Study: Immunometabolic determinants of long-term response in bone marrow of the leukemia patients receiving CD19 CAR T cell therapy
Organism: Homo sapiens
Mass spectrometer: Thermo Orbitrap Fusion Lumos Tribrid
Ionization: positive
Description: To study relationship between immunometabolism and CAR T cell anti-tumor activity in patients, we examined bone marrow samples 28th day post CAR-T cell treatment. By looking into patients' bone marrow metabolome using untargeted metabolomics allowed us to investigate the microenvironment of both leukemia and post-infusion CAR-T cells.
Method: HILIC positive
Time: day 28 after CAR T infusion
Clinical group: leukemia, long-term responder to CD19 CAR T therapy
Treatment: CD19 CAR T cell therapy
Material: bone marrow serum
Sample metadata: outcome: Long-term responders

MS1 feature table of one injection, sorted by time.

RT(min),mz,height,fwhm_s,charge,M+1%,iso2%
9.83,282.014,9.1e5,16,1,19,-
9.83,409.010,6.1e5,11,-,-,-
9.83,185.059,3.5e5,13,-,-,-
9.83,410.011,2.8e5,10,-,-,-
9.83,300.024,1.9e5,16,-,-,-
9.83,326.069,1.8e5,10,-,-,-
9.83,178.290,1.6e5,6,-,-,-
9.83,238.067,1.6e5,12,-,-,-
9.83,317.997,1.6e5,12,-,-,-
9.84,143.019,1.8e5,11,-,-,-
9.85,299.987,1.1e6,15,1,21,49
9.85,125.028,4.9e5,10,-,-,-
9.85,165.057,4.1e5,8,-,-,-
9.85,269.035,3.4e5,9,-,-,-
9.85,389.016,2.9e5,10,-,-,-
9.85,411.008,2.6e5,10,1,35,-
9.85,166.048,2.0e5,9,-,-,-
9.85,327.021,2.0e5,10,-,-,-
9.85,161.030,1.8e5,11,-,-,-
9.85,451.023,1.6e5,8,-,-,-
9.85,248.005,1.5e5,18,-,-,-
9.86,126.136,1.1e6,8,-,-,-
9.86,203.007,3.2e5,17,-,-,-
9.86,285.008,2.7e5,15,-,-,-
9.86,284.011,1.6e5,16,-,-,-
9.87,266.998,5.5e5,15,-,-,-
9.89,329.006,2.3e5,19,-,-,-
9.90,322.990,2.1e5,22,-,-,-
9.90,183.012,2.0e5,15,-,-,-
9.91,165.059,3.1e5,9,-,-,-
9.91,340.963,2.0e5,19,-,-,-
9.93,139.988,6.4e5,10,-,-,-
9.94,247.004,1.0e6,19,-,-,-
9.94,349.001,2.9e5,15,-,-,-
9.96,297.986,3.5e5,22,1,26,-
9.97,275.025,2.3e5,19,-,-,-
9.98,154.977,7.2e5,59,-,-,-
9.98,196.004,3.5e5,58,-,-,-
10.01,268.997,1.8e5,19,-,-,-
10.03,215.089,1.7e5,132,-,-,-
10.07,104.992,5.3e5,14,-,-,-
10.08,125.107,5.6e5,12,-,-,-
10.10,126.136,1.1e6,39,-,-,-
10.13,139.988,7.8e5,18,-,-,-
10.13,118.086,3.8e5,4,-,-,-
10.16,197.001,1.5e6,116,1,6,-
10.16,173.985,3.5e5,111,-,-,-
10.18,113.964,1.8e5,113,-,-,-
10.19,357.261,2.2e5,70,-,-,-
10.20,153.979,2.1e5,109,-,-,-
10.23,126.091,3.3e5,57,-,-,-
10.23,261.131,2.7e5,135,-,-,-
10.24,313.235,7.0e5,43,-,-,-
10.24,245.100,3.0e5,121,-,-,-
10.24,327.251,2.9e5,61,-,-,-
10.24,283.225,2.2e5,39,-,-,-
10.24,201.073,2.1e5,34,-,-,-
10.27,118.086,3.4e5,4,-,-,-
10.27,140.006,1.6e5,7,-,-,-
10.29,141.005,4.3e5,31,-,-,-
10.30,125.107,4.8e5,7,-,-,-
10.32,139.988,7.5e5,9,-,-,-
10.34,125.107,5.5e5,5,-,-,-
10.38,118.086,3.7e5,6,-,-,-
10.38,200.005,3.0e5,111,-,-,-
10.39,159.970,4.8e5,109,-,-,-
10.39,196.951,4.0e5,114,-,-,-
10.39,122.081,3.7e5,4,-,-,-
10.39,202.000,1.9e5,63,-,-,-
10.44,118.086,3.7e5,6,-,-,-
10.51,175.985,3.1e5,105,-,-,-
10.53,118.086,3.8e5,4,-,-,-
10.54,139.988,8.5e5,17,-,-,-
10.54,125.107,5.8e5,9,-,-,-
10.56,106.086,3.6e5,27,-,-,-
10.56,202.994,2.9e5,105,-,-,-
10.57,157.975,1.2e6,115,-,-,-
10.58,118.086,4.0e5,4,-,-,-
10.59,125.107,6.3e5,5,-,-,-
10.62,106.086,3.4e5,14,-,-,-
10.63,200.997,1.7e6,120,-,-,-
10.63,118.086,3.8e5,11,-,-,-
10.63,280.954,3.8e5,85,-,-,-
10.67,125.107,6.0e5,12,-,-,-
10.71,139.988,7.7e5,5,-,-,-
10.73,175.001,2.5e5,104,-,-,-
10.73,140.007,1.7e5,10,-,-,-
10.76,141.983,3.2e5,111,-,-,-
10.81,139.988,7.3e5,5,-,-,-
10.82,118.086,3.4e5,4,-,-,-
10.83,126.136,9.7e5,4,-,-,-
10.84,163.968,3.9e5,69,-,-,-
10.85,125.107,6.9e5,4,-,-,-
10.85,126.091,3.6e5,30,-,-,-
10.86,165.965,2.4e5,63,-,-,-
10.87,167.964,1.7e5,62,-,-,-
10.88,139.988,6.6e5,5,-,-,-
10.89,126.136,9.9e5,2,-,-,-
10.89,97.991,7.5e5,17,-,-,-
10.89,140.007,1.9e5,14,-,-,-
10.90,204.995,2.4e5,67,-,-,-
10.90,218.934,1.5e5,88,-,-,-
10.91,218.984,2.6e5,89,-,-,-
10.91,237.979,1.8e5,62,-,-,-
10.93,126.136,9.4e5,4,-,-,-
10.94,125.107,6.4e5,3,-,-,-
10.97,97.991,8.5e5,8,-,-,-
10.97,317.959,1.6e5,52,-,-,-
10.98,98.975,1.1e6,21,-,-,-
10.98,125.107,6.1e5,2,-,-,-
10.98,315.964,4.1e5,46,-,-,-
10.98,139.018,3.4e5,18,-,-,-
10.98,154.005,3.2e5,55,-,-,-
10.98,218.034,2.5e5,58,-,-,-
10.98,356.941,2.3e5,46,-,-,-
10.98,298.995,2.1e5,38,-,-,-
10.98,272.937,2.1e5,61,-,-,-
10.99,256.965,9.2e5,41,-,-,-
10.99,80.131,6.8e5,6,-,-,-
10.99,177.958,1.6e5,53,-,-,-
11.02,338.968,1.3e6,46,1,10,3
11.02,112.978,3.6e5,51,-,-,-
11.03,98.975,1.1e6,15,-,-,-
11.03,274.975,2.8e5,45,-,-,-
11.03,116.986,1.8e5,48,-,-,-
11.04,126.136,1.0e6,13,-,-,-
11.06,139.988,6.2e5,4,-,-,-
11.06,199.039,3.3e5,56,-,-,-
11.06,222.005,3.1e5,65,-,-,-
11.06,159.016,1.6e5,49,-,-,-
11.07,158.996,4.5e5,52,-,-,-
11.07,139.018,3.2e5,11,-,-,-
11.07,140.008,1.9e5,11,-,-,-
11.08,126.091,3.9e5,32,-,-,-
11.08,159.008,2.0e5,69,-,-,-
11.09,201.026,2.5e5,54,-,-,-
11.10,97.991,8.5e5,4,-,-,-
11.10,125.107,6.7e5,8,-,-,-
11.10,143.995,3.6e5,58,-,-,-
11.10,316.002,2.5e5,44,-,-,-
11.11,420.971,2.9e5,44,-,-,-
11.11,199.999,2.5e5,60,-,-,-
11.11,185.021,2.3e5,46,-,-,-
11.12,198.989,3.6e5,58,-,-,-
11.13,80.131,6.9e5,12,-,-,-
11.14,158.972,2.0e5,57,-,-,-
11.16,313.964,3.6e5,68,-,-,-
11.21,262.982,1.6e6,69,-,-,-
11.21,139.988,6.9e5,8,-,-,-
11.21,344.985,2.6e5,67,-,-,-
11.21,177.007,1.7e5,55,-,-,-
11.21,414.954,1.6e5,35,-,-,-
11.24,149.023,2.0e5,125,-,-,-
11.25,354.940,2.5e5,68,-,-,-
11.25,295.028,1.6e5,65,-,-,-
11.27,125.107,7.3e5,12,-,-,-
11.27,139.988,7.0e5,5,-,-,-
11.27,141.005,6.4e5,17,-,-,-
11.28,126.136,9.5e5,4,-,-,-
11.28,139.018,3.3e5,35,-,-,-
11.29,309.992,2.0e5,109,-,-,-
11.30,140.007,1.9e5,3,-,-,-
11.34,125.107,7.0e5,3,-,-,-
11.34,163.133,1.6e5,152,-,-,-
11.35,126.136,1.0e6,7,-,-,-
11.38,124.087,2.6e5,6,-,-,-
11.39,98.975,9.0e5,11,-,-,-
11.42,133.086,2.5e5,119,-,-,-
11.43,74.096,6.2e5,30,-,-,-
11.45,126.136,9.5e5,5,-,-,-
11.45,118.086,3.9e5,35,-,-,-
11.45,218.108,1.9e5,85,-,-,-
11.48,80.131,6.9e5,41,-,-,-
11.48,125.107,6.2e5,2,-,-,-
11.48,186.995,3.2e5,118,-,-,-
11.48,284.171,2.2e5,126,-,-,-
11.51,126.136,9.3e5,3,-,-,-
11.51,256.176,1.8e5,128,-,-,-
11.52,223.118,3.9e5,144,-,-,-
11.53,278.954,2.4e5,116,-,-,-
11.54,125.107,7.0e5,4,-,-,-
11.54,141.005,4.4e5,18,-,-,-
11.55,104.992,7.3e5,125,-,-,-
11.55,175.097,1.9e5,84,-,-,-
11.56,98.975,6.9e5,18,-,-,-
11.57,236.184,9.4e5,288,-,-,-
11.57,391.285,2.5e5,141,-,-,-
11.57,341.266,1.9e5,44,-,-,-
11.58,126.136,9.5e5,5,-,-,-
11.58,125.107,7.2e5,3,-,-,-
11.60,336.311,2.1e5,52,-,-,-
11.60,149.060,2.1e5,140,-,-,-
11.61,87.044,2.3e5,136,-,-,-
11.61,319.284,2.0e5,64,-,-,-
11.61,227.201,1.8e5,91,-,-,-
11.62,239.149,9.0e5,126,1,13,-
11.62,240.144,3.1e5,121,-,-,-
11.62,131.070,1.6e5,117,-,-,-
11.63,151.097,1.9e6,145,-,-,-
11.63,335.279,3.4e5,252,-,-,-
11.64,269.210,2.0e5,126,-,-,-
11.66,168.123,3.0e5,122,-,-,-
11.66,261.243,1.9e5,99,-,-,-
11.67,173.079,1.8e6,132,-,-,-
11.67,125.107,7.7e5,4,-,-,-
11.67,308.280,5.6e5,108,1,19,-
11.67,83.060,5.4e5,55,-,-,-
11.67,371.316,2.8e5,142,-,-,-
11.68,247.008,1.6e5,55,-,-,-
11.70,291.253,7.5e5,144,-,-,-
11.71,89.060,4.1e5,145,-,-,-
11.73,126.136,1.0e6,10,-,-,-
11.75,274.274,2.3e5,48,1,21,-
11.78,126.091,3.2e5,29,-,-,-
11.96,126.136,1.0e6,24,-,-,-
12.07,83.060,5.1e5,13,-,-,-
12.08,74.096,6.7e5,5,-,-,-
12.08,124.087,3.1e5,5,-,-,-
12.08,680.480,2.4e5,12,1,46,-
12.11,663.453,7.3e5,13,1,45,-
12.11,83.060,5.4e5,4,-,-,-
12.12,537.395,1.9e5,12,1,33,-
12.13,124.087,2.9e5,2,-,-,-
12.16,142.948,1.8e5,52,-,-,-
12.19,83.060,5.0e5,3,1,8,-
12.19,241.023,4.2e5,72,-,-,-
12.22,80.131,5.9e5,5,-,-,-
12.22,124.087,3.4e5,12,-,-,-
12.22,118.086,3.7e5,39,-,-,-
12.27,126.136,8.7e5,8,-,-,-
12.29,80.131,6.0e5,5,-,-,-
12.34,74.096,7.2e5,5,-,-,-
12.34,236.998,2.6e5,64,-,-,-
12.36,83.060,6.3e5,11,1,6,-
12.39,74.096,8.2e5,5,-,-,-
12.41,279.093,3.5e5,94,-,-,-
12.44,118.086,3.5e5,21,-,-,-
12.45,74.096,7.5e5,2,-,-,-
12.47,80.131,5.6e5,5,-,-,-
12.48,126.136,9.0e5,19,-,-,-
12.48,104.992,3.0e5,39,-,-,-
12.51,74.096,7.3e5,4,-,-,-
12.51,124.087,3.6e5,13,-,-,-
12.61,80.131,6.1e5,9,-,-,-
12.61,83.060,5.9e5,11,-,-,-
12.63,74.096,8.0e5,6,-,-,-
12.70,74.096,8.9e5,6,-,-,-
12.70,83.060,5.8e5,4,-,-,-
12.70,124.087,4.5e5,14,-,-,-
12.77,126.136,8.7e5,12,-,-,-
12.78,80.131,5.9e5,8,-,-,-
12.78,178.288,2.0e5,4,-,-,-
12.79,118.086,3.4e5,4,-,-,-
12.82,122.096,3.3e5,42,-,-,-
12.85,83.060,6.6e5,15,-,-,-
12.85,124.087,4.5e5,5,1,10,-
12.90,122.096,3.2e5,5,-,-,-
12.91,162.907,3.5e5,108,-,-,-
12.94,74.096,9.3e5,16,-,-,-
12.94,126.136,8.6e5,8,-,-,-
12.94,104.107,5.4e5,13,-,-,-
12.94,266.173,2.9e5,135,-,-,-
12.94,408.308,2.2e5,128,-,-,-
12.95,124.087,4.7e5,8,-,-,-
13.00,118.086,3.0e5,7,-,-,-
13.01,83.060,6.5e5,2,-,-,-
13.06,122.096,3.7e5,17,-,-,-
13.09,74.096,9.7e5,7,-,-,-
13.12,83.060,6.8e5,6,-,-,-
13.13,616.176,1.7e5,82,1,44,-
13.20,74.096,9.2e5,5,-,-,-
13.23,104.107,8.8e5,8,-,-,-
13.29,124.087,6.1e5,5,-,-,-
13.29,220.108,1.8e5,101,-,-,-
13.31,74.096,9.2e5,2,-,-,-
13.31,126.136,8.1e5,3,-,-,-
13.31,268.998,4.2e5,3,-,-,-
13.31,186.995,2.4e5,2,-,-,-
13.32,83.060,7.9e5,11,-,-,-
13.32,122.096,3.9e5,9,-,-,-
13.33,178.287,1.5e5,11,-,-,-
13.37,104.107,5.3e5,5,-,-,-
13.41,74.096,1.0e6,6,-,-,-
13.41,178.290,1.6e5,9,-,-,-
13.42,80.131,5.7e5,21,-,-,-
13.45,114.091,3.9e5,53,-,-,-
13.45,83.060,8.6e5,4,-,-,-
13.45,118.086,3.6e5,100,-,-,-
13.46,74.096,1.1e6,5,-,-,-
13.47,104.107,8.7e5,2,-,-,-
13.51,122.096,4.4e5,6,-,-,-
13.52,104.107,4.4e5,4,-,-,-
13.53,83.060,8.1e5,5,-,-,-
13.53,178.288,1.7e5,9,-,-,-
13.55,81.045,4.3e5,91,-,-,-
13.58,74.096,1.0e6,6,-,-,-
13.59,124.087,6.2e5,4,-,-,-
13.59,122.096,4.0e5,3,-,-,-
13.64,74.096,1.0e6,2,-,-,-
13.64,104.107,6.8e5,3,-,-,-
13.64,186.995,2.1e5,5,-,-,-
13.67,83.060,8.6e5,10,-,-,-
13.67,80.131,5.7e5,35,-,-,-
13.69,124.087,7.1e5,6,-,-,-
13.73,126.136,8.9e5,5,-,-,-
13.74,122.096,4.6e5,6,-,-,-
13.76,104.107,8.4e5,6,-,-,-
13.76,86.096,3.6e5,47,-,-,-
13.77,186.995,2.1e5,8,-,-,-
13.80,126.136,8.1e5,7,-,-,-
13.81,74.096,1.1e6,10,-,-,-
13.82,104.107,6.9e5,2,-,-,-
13.83,124.087,6.6e5,5,-,-,-
13.86,264.173,1.9e5,58,-,-,-
13.88,74.096,1.0e6,2,-,-,-
13.88,122.096,4.9e5,3,-,-,-
13.91,104.107,6.6e5,6,-,-,-
13.92,126.136,8.0e5,6,-,-,-
13.97,104.107,7.5e5,6,-,-,-
13.97,178.289,2.1e5,6,-,-,-
14.03,114.091,6.0e5,12,-,-,-
14.06,126.136,7.9e5,6,1,7,-
14.06,122.096,5.1e5,12,-,-,-
14.09,104.107,6.6e5,6,-,-,-
14.13,114.091,5.1e5,5,-,-,-
14.17,122.096,5.3e5,5,-,-,-
14.17,178.290,1.7e5,2,-,-,-
14.19,126.136,7.5e5,8,-,-,-
14.22,83.060,1.1e6,31,-,-,-
14.29,114.091,5.4e5,2,-,-,-
14.30,125.107,1.7e6,127,-,-,-
14.30,104.107,9.0e5,8,-,-,-
14.30,124.087,8.7e5,25,-,-,-
14.31,74.096,1.2e6,36,-,-,-
14.35,104.107,1.1e6,4,-,-,-
14.35,186.995,2.0e5,7,-,-,-
14.36,83.060,1.1e6,6,-,-,-
14.36,156.113,3.1e5,151,-,-,-
14.37,126.136,7.9e5,9,-,-,-
14.37,80.131,5.3e5,21,-,-,-
14.38,81.045,4.5e5,51,-,-,-
14.39,114.091,5.4e5,6,-,-,-
14.40,122.096,5.8e5,15,-,-,-
14.43,125.107,1.8e6,6,-,-,-
14.43,83.060,1.0e6,5,-,-,-
14.45,114.091,5.5e5,7,-,-,-
14.47,126.136,7.0e5,7,-,-,-
14.49,124.087,8.2e5,13,-,-,-
14.53,83.060,1.1e6,6,-,-,-
14.54,114.091,6.4e5,2,-,-,-
14.55,220.133,3.6e5,121,-,-,-
14.56,122.096,6.3e5,10,-,-,-
14.56,80.131,4.9e5,20,-,-,-
14.60,74.096,1.1e6,4,-,-,-
14.60,81.045,4.8e5,28,-,-,-
14.60,427.167,2.6e5,69,-,-,-
14.63,126.136,7.5e5,5,-,-,-
14.64,104.107,1.0e6,10,-,-,-
14.64,86.096,4.1e5,62,-,-,-
14.66,83.060,1.2e6,11,-,-,-
14.66,124.087,8.6e5,6,-,-,-
14.69,114.091,6.4e5,11,-,-,-
14.73,126.136,7.7e5,6,-,-,-
14.77,83.060,1.2e6,4,-,-,-
14.77,114.091,5.9e5,2,-,-,-
14.78,124.087,8.5e5,2,-,-,-
14.80,104.107,9.9e5,11,-,-,-
14.80,186.995,2.5e5,4,-,-,-
14.81,74.096,1.2e6,14,1,7,-
14.81,83.060,1.2e6,3,-,-,-
14.84,114.091,6.3e5,6,-,-,-
14.84,338.342,1.6e5,44,-,-,-
14.86,104.107,6.1e5,2,-,-,-
14.86,166.097,2.3e5,110,-,-,-
14.87,83.060,1.3e6,4,-,-,-
14.90,253.105,5.3e5,121,-,-,-
14.91,74.096,1.1e6,6,-,-,-
14.93,114.091,6.9e5,4,-,-,-
14.94,149.096,1.1e6,127,-,-,-
14.94,229.004,6.6e5,54,-,-,-
14.94,266.165,6.0e5,119,-,-,-
14.94,81.045,5.1e5,4,-,-,-
14.94,121.065,3.0e5,104,-,-,-
14.95,83.060,1.3e6,3,-,-,-
14.95,377.166,8.5e5,87,-,-,-
14.96,399.251,1.5e6,110,-,-,-
14.96,210.993,1.5e6,54,-,-,-
14.96,288.253,1.1e6,74,-,-,-
14.96,266.139,1.0e6,75,-,-,-
14.96,228.196,9.8e5,111,-,-,-
14.96,226.180,8.8e5,74,-,-,-
14.96,244.191,5.0e5,74,1,18,-
14.96,194.118,4.5e5,54,-,-,-
14.96,280.154,2.8e5,87,-,-,-
14.96,248.128,2.6e5,68,-,-,-
14.97,532.251,1.5e6,129,-,-,-
14.97,126.136,7.3e5,7,-,-,-
14.97,97.076,3.2e5,151,-,-,-
14.97,238.144,3.1e5,75,-,-,-
14.98,484.254,3.6e5,80,-,-,-
14.98,139.123,3.5e5,221,-,-,-
14.98,147.055,2.2e5,19,-,-,-
